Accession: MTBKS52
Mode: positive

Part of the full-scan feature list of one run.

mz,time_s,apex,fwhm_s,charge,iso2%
153.987,501,5.1e0,7,-,-
159.967,502,1.7e1,8,-,-
154.988,502,2.0e1,4,-,-
236.935,503,1.1e1,4,-,-
158.006,503,2.7e1,4,-,-
143.962,503,1.7e1,8,-,-
182.978,503,1.7e1,6,-,-
241.885,503,1.5e1,4,-,-
101.067,503,6.1e0,7,-,-
111.519,504,1.7e1,7,-,-
125.963,504,5.1e0,5,-,-
102.013,505,1.2e1,6,-,-
110.523,505,7.1e0,4,-,-
242.882,505,6.1e0,4,-,-
153.983,505,9.1e0,3,-,-
184.988,506,1.3e1,4,-,-
169.978,506,2.2e1,25,-,-
114.967,506,7.1e0,4,-,-
130.009,507,1.7e1,4,-,-
131.975,507,7.1e0,3,-,-
112.962,507,1.8e1,6,-,-
112.515,507,9.1e0,6,-,-
111.983,508,2.8e1,13,-,-
156.966,508,1.2e1,10,-,-
115.967,509,1.9e1,7,-,-
113.015,509,1.3e1,10,-,-
143.960,509,1.4e1,10,-,-
112.018,510,4.5e1,4,-,-
115.964,512,1.8e1,4,-,-
117.936,512,8.1e0,4,-,-
100.010,512,7.1e0,3,-,-
124.957,512,6.6e0,4,-,-
158.006,512,2.8e1,4,-,-
139.988,512,1.8e1,6,-,-
169.982,513,2.1e1,9,-,-
117.967,513,1.1e1,5,-,-
155.998,514,6.1e0,2,-,-
116.972,514,5.1e0,4,-,-
112.518,514,1.0e1,5,-,-
126.965,514,7.2e0,6,-,-
282.216,515,6.1e0,4,-,-
140.998,516,1.2e1,6,-,-
138.975,516,6.1e0,5,-,-
111.519,517,1.5e1,6,-,-
102.016,518,1.5e1,8,-,-
141.960,520,4.7e1,9,-,-
139.984,520,2.3e1,3,-,-
126.956,520,1.2e1,3,-,-
102.091,520,5.1e0,9,-,-
158.005,520,2.7e1,6,-,-
112.959,520,1.9e1,11,-,-
156.973,520,1.7e1,5,-,-
115.965,521,2.8e1,15,-,-
113.063,521,1.1e1,4,-,-
142.969,521,1.0e1,5,-,-
145.932,522,1.7e1,8,-,-
111.984,522,2.6e1,11,-,-
110.019,523,3.7e1,22,-,-
124.960,523,7.1e0,2,-,-
111.519,523,1.5e1,8,-,-
258.890,524,1.7e1,6,-,-
159.962,524,1.6e1,4,-,-
114.965,524,9.1e0,7,-,-
100.508,525,2.3e1,23,-,-
113.011,525,9.1e0,5,-,-
241.885,526,1.9e1,5,-,-
127.964,526,6.1e0,4,-,-
110.020,527,3.3e1,6,-,-
112.516,528,9.1e0,6,-,-
141.002,528,6.7e0,6,-,-
110.018,529,3.6e1,39,-,-
236.942,529,1.1e1,4,-,-
141.961,530,4.9e1,9,-,-
467.284,530,1.4e1,5,-,-
153.982,530,1.2e1,4,-,-
102.011,530,1.2e1,4,-,-
318.302,531,6.1e0,6,-,-
176.967,531,6.1e0,7,-,-
158.004,533,2.9e1,5,-,-
241.883,533,1.7e1,6,-,-
113.016,533,1.1e1,7,-,-
143.963,533,1.6e1,8,-,-
141.962,534,4.5e1,11,-,-
101.013,534,6.1e0,7,-,-
467.282,535,1.2e1,4,-,-
154.995,536,1.7e1,6,-,-
156.994,536,7.1e0,5,-,-
112.520,537,9.8e0,6,-,-
145.932,537,1.8e1,8,-,-
130.011,537,1.6e1,6,-,-
258.883,537,1.2e1,10,-,-
144.983,537,9.1e0,3,-,-
153.984,537,6.1e0,6,-,-
179.003,537,6.1e0,4,-,-
115.966,538,2.1e1,9,-,-
113.015,538,1.2e1,7,-,-
337.279,538,9.1e0,4,-,-
184.986,538,1.9e1,4,-,-
111.524,538,1.4e1,4,-,-
417.239,538,9.5e0,4,-,-
